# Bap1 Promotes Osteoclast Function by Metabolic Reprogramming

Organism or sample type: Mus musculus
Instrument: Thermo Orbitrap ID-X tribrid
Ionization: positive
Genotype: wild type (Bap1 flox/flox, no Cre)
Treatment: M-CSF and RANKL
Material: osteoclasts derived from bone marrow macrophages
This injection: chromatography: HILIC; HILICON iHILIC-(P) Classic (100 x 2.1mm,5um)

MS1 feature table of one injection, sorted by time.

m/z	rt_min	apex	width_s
387.235	4.28	3.7e4	11
555.277	4.28	3.7e4	9
786.435	4.28	3.7e4	9
646.334	4.28	3.1e4	11
455.232	4.28	2.9e4	9
94.040	4.28	2.8e4	12
405.198	4.28	2.5e4	7
111.067	4.28	2.2e4	62
601.334	4.28	2.2e4	14
531.408	4.28	2.1e4	30
409.172	4.28	1.9e4	7
203.086	4.28	1.9e4	48
344.156	4.28	1.8e4	11
786.600	4.28	1.5e4	11
627.365	4.28	1.4e4	11
545.329	4.28	1.4e4	25
95.086	4.28	1.4e4	28
591.152	4.28	1.3e4	7
104.072	4.28	1.2e4	16
362.218	4.28	1.2e4	29
206.154	4.28	1.2e4	9
108.056	4.28	1.1e4	12
324.202	4.28	1.1e4	22
139.087	4.28	1.1e4	21
262.165	4.28	1.1e4	12
163.071	4.31	7.8e4	5
733.902	4.31	3.8e4	13
585.361	4.31	3.0e4	11
230.158	4.31	2.1e4	29
215.139	4.31	2.0e4	27
180.137	4.31	1.8e4	18
336.202	4.31	1.5e4	27
531.314	4.31	1.5e4	9
319.304	4.31	1.4e4	12
149.082	4.31	1.3e4	30
478.302	4.31	1.2e4	29
129.077	4.31	1.1e4	25
459.220	4.31	1.1e4	22
169.086	4.31	1.0e4	20
179.107	4.31	9.6e3	55
603.371	4.34	8.7e4	9
129.102	4.34	8.0e4	16
375.187	4.34	6.2e4	9
939.985	4.34	3.5e4	11
375.260	4.34	1.0e4	11
99.075	4.34	9.0e3	11
243.109	4.37	7.4e4	9
431.243	4.37	5.6e4	11
302.219	4.37	3.4e4	11
284.135	4.37	3.2e4	9
334.161	4.37	2.5e4	11
279.163	4.37	2.0e4	9
439.219	4.37	1.8e4	18
445.241	4.37	1.7e4	7
363.133	4.37	1.5e4	9
179.093	4.37	1.4e4	32
225.135	4.37	1.3e4	31
410.177	4.37	1.1e4	11
110.060	4.37	1.0e4	9
502.298	4.40	7.6e4	9
706.413	4.40	5.6e4	11
173.478	4.40	4.9e4	16
264.652	4.40	4.7e4	18
444.318	4.40	3.3e4	23
378.133	4.40	3.2e4	13
310.176	4.40	2.6e4	21
531.350	4.40	2.3e4	16
464.261	4.40	2.3e4	9
494.297	4.40	2.1e4	29
403.266	4.40	2.0e4	13
450.259	4.40	2.0e4	13
557.366	4.40	1.9e4	14
289.049	4.40	1.8e4	18
194.103	4.40	1.5e4	23
202.109	4.40	1.5e4	20
619.322	4.40	1.4e4	11
861.426	4.40	1.4e4	14
472.288	4.40	1.2e4	16
152.107	4.40	9.9e3	25
515.330	4.40	9.1e3	13
183.102	4.40	7.4e3	16
407.229	4.43	1.7e5	11
146.060	4.43	1.6e5	9
118.065	4.43	1.4e5	11
144.081	4.43	8.8e4	11
579.296	4.43	8.3e4	9
498.340	4.43	7.7e4	9
351.690	4.43	5.1e4	13
159.092	4.43	4.7e4	11
555.325	4.43	4.6e4	11
249.673	4.43	4.3e4	11
170.060	4.43	3.9e4	11
472.324	4.43	3.9e4	20
132.081	4.43	3.6e4	11
234.077	4.43	3.2e4	13
229.658	4.43	3.2e4	9
271.189	4.43	3.1e4	13
97.065	4.43	2.4e4	25
91.054	4.43	2.3e4	13
423.763	4.43	2.2e4	11
644.348	4.43	2.1e4	9
501.339	4.43	2.1e4	11
591.815	4.43	1.7e4	11
557.320	4.43	1.6e4	14
470.334	4.43	1.4e4	11
529.334	4.43	1.4e4	7
191.104	4.43	1.3e4	34
123.067	4.43	1.2e4	37
84.081	4.43	1.0e4	20
549.314	4.43	1.0e4	9
199.180	4.43	9.7e3	7
680.480	4.43	9.6e3	25
544.324	4.43	9.2e3	11
181.122	4.43	8.6e3	16
148.087	4.43	8.1e3	9
474.292	4.46	1.1e5	11
433.113	4.46	9.6e4	9
176.093	4.46	7.7e4	62
388.128	4.46	6.7e4	11
204.098	4.46	5.8e4	9
275.160	4.46	5.7e4	11
430.157	4.46	5.3e4	9
573.145	4.46	5.2e4	7
306.049	4.46	4.9e4	9
305.146	4.46	3.0e4	11
186.087	4.46	2.7e4	7
488.308	4.46	2.6e4	11
405.228	4.46	2.4e4	16
488.319	4.46	2.1e4	27
280.182	4.46	2.1e4	14
111.055	4.46	1.7e4	109
364.233	4.46	1.4e4	23
418.193	4.46	1.3e4	7
244.191	4.46	1.3e4	39
178.123	4.46	1.3e4	57
126.066	4.46	1.2e4	41
155.107	4.46	1.1e4	23
109.065	4.46	7.5e3	7
148.097	4.49	5.6e4	9
485.251	4.49	5.2e4	13
204.134	4.49	4.8e4	13
385.244	4.49	3.7e4	9
403.255	4.49	3.0e4	22
166.072	4.49	2.8e4	13
306.695	4.49	2.8e4	9
187.071	4.49	2.7e4	7
678.877	4.49	2.5e4	9
86.060	4.49	2.3e4	27
487.288	4.49	1.9e4	14
402.198	4.49	1.7e4	9
485.266	4.49	1.6e4	7
320.207	4.49	1.2e4	27
286.274	4.49	1.2e4	13
134.081	4.49	1.1e4	13
257.149	4.49	9.6e3	25
382.244	4.49	9.5e3	16
133.061	4.52	7.6e4	7
193.082	4.52	5.6e4	9
867.478	4.52	3.0e4	9
130.086	4.52	2.2e4	18
202.217	4.52	1.9e4	9
612.383	4.52	1.9e4	11
808.585	4.52	1.6e4	9
377.222	4.52	1.5e4	14
290.160	4.52	1.4e4	22
159.113	4.52	1.3e4	39
279.101	4.52	1.3e4	9
456.281	4.52	1.1e4	9
98.984	4.55	1.7e5	9
198.089	4.55	1.1e5	11
714.396	4.55	1.1e5	14
234.108	4.55	6.6e4	11
359.240	4.55	6.0e4	13
269.040	4.55	5.4e4	9
270.120	4.55	5.2e4	11
173.021	4.55	4.8e4	7
541.346	4.55	3.7e4	13
577.812	4.55	3.0e4	13
172.116	4.55	2.3e4	41
464.286	4.55	1.9e4	30
100.112	4.55	1.8e4	9
768.868	4.55	1.7e4	7
316.681	4.55	1.7e4	13
114.091	4.55	1.7e4	37
185.092	4.55	1.4e4	39
632.355	4.55	1.4e4	7
112.087	4.55	1.3e4	23
776.057	4.55	1.3e4	13
787.410	4.55	1.3e4	7
318.191	4.55	1.0e4	30
186.124	4.55	9.8e3	18
782.570	4.55	8.9e3	9
194.085	4.58	6.9e4	36
707.388	4.58	4.0e4	9
364.137	4.58	3.9e4	7
132.066	4.58	3.1e4	14
286.105	4.58	2.5e4	9
424.254	4.58	2.4e4	9
199.083	4.58	2.4e4	9
402.271	4.58	2.3e4	13
500.297	4.58	2.3e4	7
423.260	4.58	2.3e4	14
446.225	4.58	2.3e4	9
416.250	4.58	2.0e4	11
145.134	4.58	1.9e4	43
316.223	4.58	1.8e4	9
420.259	4.58	1.4e4	18
422.159	4.58	1.4e4	20
431.214	4.58	1.2e4	20
650.333	4.58	1.1e4	7
116.037	4.58	8.6e3	20
160.097	4.61	7.7e4	13
460.288	4.61	6.0e4	11
407.240	4.61	2.8e4	9
451.266	4.61	2.6e4	16
715.435	4.61	2.5e4	9
528.788	4.61	1.6e4	9
366.213	4.61	1.1e4	11
438.269	4.61	9.7e3	13
361.171	4.61	7.9e3	11
102.128	4.64	9.3e4	13
118.089	4.64	7.3e4	7
528.296	4.64	4.8e4	13
387.235	4.64	3.8e4	14
331.234	4.64	3.2e4	11
555.362	4.64	2.9e4	14
221.113	4.64	2.7e4	13
288.192	4.64	2.4e4	18
387.698	4.64	2.2e4	9
478.277	4.64	2.1e4	9
134.071	4.64	1.7e4	41
125.107	4.64	1.6e4	83
529.346	4.64	1.5e4	18
521.283	4.64	1.5e4	9
359.229	4.64	1.5e4	9
448.256	4.64	1.4e4	14
81.034	4.64	1.2e4	7
473.265	4.64	1.2e4	32
230.102	4.64	9.0e3	11
140.082	4.64	7.5e3	16
555.277	4.67	4.6e4	18
583.309	4.67	4.1e4	11
275.135	4.67	4.0e4	11
323.064	4.67	4.0e4	11
395.253	4.67	3.0e4	14
755.964	4.67	2.6e4	7
416.264	4.67	2.5e4	14
534.268	4.67	2.5e4	9
126.055	4.67	2.4e4	39
207.076	4.67	2.1e4	7
693.873	4.67	1.9e4	13
341.157	4.67	1.9e4	14
436.254	4.67	1.8e4	20
137.096	4.67	1.8e4	25
385.220	4.67	1.5e4	7
428.286	4.67	7.2e3	22
424.698	4.70	1.3e5	11
393.225	4.70	8.5e4	11
413.203	4.70	8.4e4	13
219.019	4.70	5.9e4	11
423.738	4.70	4.9e4	7
117.067	4.70	4.5e4	16
848.389	4.70	3.3e4	9
240.109	4.70	3.2e4	11
642.849	4.70	3.0e4	13
221.017	4.70	2.5e4	11
327.159	4.70	2.2e4	14
116.077	4.70	2.2e4	7
575.322	4.70	2.0e4	11
200.237	4.70	2.0e4	9
248.032	4.70	1.4e4	13
116.063	4.70	1.4e4	9
113.060	4.70	1.4e4	32
462.270	4.70	1.4e4	11
261.119	4.70	1.3e4	11
111.092	4.70	1.2e4	57
378.212	4.70	1.1e4	14
386.157	4.70	1.0e4	9
359.102	4.73	1.7e5	11
70.065	4.73	1.0e5	9
345.250	4.73	3.5e4	11
422.239	4.73	2.5e4	14
421.223	4.73	2.0e4	11
418.739	4.73	1.9e4	12
116.065	4.73	1.8e4	9
456.318	4.73	1.7e4	9
68.049	4.73	1.5e4	9
373.256	4.76	8.2e4	14
553.298	4.76	5.3e4	12
116.074	4.76	4.4e4	14
238.165	4.76	3.4e4	11
116.075	4.76	3.3e4	9
416.287	4.76	3.1e4	16
517.334	4.76	1.9e4	14
419.207	4.76	1.5e4	7
139.075	4.76	1.4e4	38
195.138	4.76	6.9e3	13
288.228	4.79	8.7e4	12
917.525	4.79	6.5e4	9
100.076	4.79	6.1e4	9
446.297	4.79	2.8e4	18
786.164	4.82	1.3e5	11
203.139	4.82	8.2e4	18
116.074	4.82	6.5e4	18
474.304	4.82	5.6e4	12
429.763	4.82	5.5e4	11
178.071	4.82	3.9e4	16
487.324	4.82	3.6e4	12
612.019	4.82	3.1e4	9
322.055	4.82	2.2e4	9
476.235	4.82	1.9e4	9
805.912	4.82	1.8e4	9
365.218	4.82	1.2e4	9
341.206	4.82	1.2e4	9
484.325	4.82	1.1e4	12
348.170	4.85	1.7e5	11
98.071	4.85	1.5e5	39
306.081	4.85	1.5e5	10
343.161	4.85	9.6e4	12
213.098	4.85	7.4e4	51
430.266	4.85	7.3e4	12
594.806	4.85	6.7e4	7
409.748	4.85	6.2e4	9
318.203	4.85	4.5e4	12
615.187	4.85	3.7e4	12
388.073	4.85	3.7e4	7
233.915	4.85	3.2e4	71
389.240	4.85	2.7e4	24
383.217	4.85	2.5e4	38
231.145	4.85	2.3e4	9
657.429	4.85	2.0e4	11
141.113	4.85	1.7e4	18
638.306	4.85	1.7e4	23
102.055	4.85	1.5e4	12
320.164	4.88	1.7e5	12
282.118	4.88	1.1e5	10
152.060	4.88	9.3e4	9
135.030	4.88	9.2e4	12
110.035	4.88	4.5e4	7
338.184	4.88	3.1e4	12
156.102	4.88	3.0e4	14
286.679	4.88	3.0e4	9
109.076	4.88	2.6e4	16
332.711	4.88	2.3e4	19
403.201	4.88	2.3e4	7
729.894	4.88	2.2e4	12
427.192	4.88	2.2e4	9
415.752	4.88	1.4e4	12
71.025	4.88	1.4e4	7
71.024	4.88	1.4e4	10
529.299	4.88	1.3e4	28
198.048	4.88	9.2e3	10
310.109	4.90	1.7e5	14
153.054	4.90	1.6e5	10
593.205	4.90	1.2e5	12
531.408	4.90	1.2e5	9
285.096	4.90	8.6e4	14
196.073	4.90	6.6e4	12
415.212	4.90	5.6e4	10
652.375	4.90	4.8e4	10
327.700	4.90	4.8e4	12
274.101	4.90	4.8e4	10
304.300	4.90	4.4e4	9
332.331	4.90	4.2e4	7
432.238	4.90	3.7e4	12
226.180	4.90	3.3e4	21
419.240	4.90	2.9e4	14
204.123	4.90	2.9e4	10
783.573	4.90	2.7e4	10
214.144	4.90	2.6e4	62
902.310	4.90	2.4e4	7
672.362	4.90	2.2e4	10
472.277	4.90	1.2e4	23
122.060	4.90	1.1e4	14
597.853	4.93	1.3e5	10
636.246	4.93	7.4e4	10
322.187	4.93	5.9e4	12
214.071	4.93	5.6e4	15
232.082	4.93	4.3e4	12
167.034	4.93	4.3e4	14
238.071	4.93	3.8e4	15
430.771	4.93	3.8e4	9
443.214	4.93	3.1e4	10
182.045	4.93	2.6e4	9
728.702	4.93	2.5e4	12
194.117	4.93	2.4e4	14
154.061	4.93	2.2e4	16
300.089	4.93	2.0e4	9
139.095	4.93	1.9e4	17
77.528	4.93	1.8e4	10
122.098	4.93	1.7e4	14
68.523	4.93	1.7e4	10
262.669	4.93	1.6e4	12
276.065	4.93	1.5e4	10
342.152	4.93	1.5e4	9
187.108	4.93	1.5e4	21
110.060	4.93	1.5e4	17
274.089	4.96	1.5e5	12
641.201	4.96	1.4e5	12
332.076	4.96	1.4e5	9
